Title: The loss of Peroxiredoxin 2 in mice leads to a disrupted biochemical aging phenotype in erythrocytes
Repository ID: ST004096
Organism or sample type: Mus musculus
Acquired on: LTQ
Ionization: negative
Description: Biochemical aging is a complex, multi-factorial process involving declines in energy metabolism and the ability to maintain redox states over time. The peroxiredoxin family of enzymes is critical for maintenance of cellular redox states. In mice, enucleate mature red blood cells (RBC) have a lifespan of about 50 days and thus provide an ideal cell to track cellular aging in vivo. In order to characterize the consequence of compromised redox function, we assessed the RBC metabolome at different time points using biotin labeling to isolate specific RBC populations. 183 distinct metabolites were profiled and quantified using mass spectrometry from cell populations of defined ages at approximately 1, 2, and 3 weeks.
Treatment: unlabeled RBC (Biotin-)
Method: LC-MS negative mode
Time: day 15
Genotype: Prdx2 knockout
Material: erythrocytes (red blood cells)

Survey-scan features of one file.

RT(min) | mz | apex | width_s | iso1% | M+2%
5.63 | 532.9 | 2.7e4 | 3 | - | -
5.63 | 431.2 | 2.7e4 | 1 | - | -
5.63 | 663.6 | 1.8e4 | 3 | - | -
5.63 | 526.3 | 1.8e4 | 2 | 20 | -
5.63 | 415.4 | 1.6e4 | 4 | - | -
5.63 | 228.3 | 1.5e4 | 4 | - | -
5.63 | 187.2 | 1.5e4 | 4 | - | -
5.64 | 634.5 | 8.9e4 | 3 | - | -
5.64 | 363.3 | 8.1e4 | 3 | - | -
5.64 | 379.6 | 5.5e4 | 3 | - | -
5.64 | 764.3 | 3.1e4 | 4 | 63 | -
5.64 | 664.3 | 2.8e4 | 2 | 34 | -
5.64 | 836.7 | 2.2e4 | 2 | - | -
5.64 | 377.0 | 2.0e4 | 1 | - | -
5.64 | 339.3 | 1.9e4 | 4 | - | -
5.64 | 200.1 | 1.4e4 | 4 | - | -
5.64 | 163.2 | 2.4e4 | 57 | - | -
5.64 | 417.3 | 2.1e4 | 4 | - | -
5.65 | 602.3 | 2.1e5 | 2 | 38 | 18
5.65 | 652.5 | 1.5e4 | 1 | - | -
5.66 | 283.3 | 6.9e6 | 2 | 19 | 2
5.66 | 568.0 | 1.6e5 | 1 | - | -
5.66 | 328.9 | 7.1e4 | 2 | - | -
5.66 | 330.0 | 2.8e4 | 2 | - | -
5.66 | 113.1 | 2.2e4 | 36 | - | -
5.66 | 884.7 | 2.0e4 | 3 | - | -
5.66 | 367.1 | 1.6e4 | 2 | - | -
5.66 | 476.3 | 1.5e4 | 2 | - | -
5.67 | 784.5 | 2.1e4 | 3 | 44 | -
5.67 | 381.3 | 1.4e4 | 2 | - | -
5.67 | 857.1 | 3.0e4 | 12 | - | -
5.67 | 843.2 | 2.0e4 | 3 | - | -
5.67 | 137.1 | 1.4e4 | 6 | - | -
5.67 | 407.4 | 1.4e4 | 6 | 42 | -
5.68 | 874.6 | 5.2e4 | 37 | - | -
5.68 | 349.3 | 2.4e4 | 2 | 23 | -
5.68 | 526.3 | 1.6e4 | 1 | - | -
5.69 | 309.4 | 1.2e5 | 2 | 22 | -
5.69 | 175.1 | 2.0e4 | 34 | - | -
5.69 | 528.5 | 1.8e4 | 2 | - | -
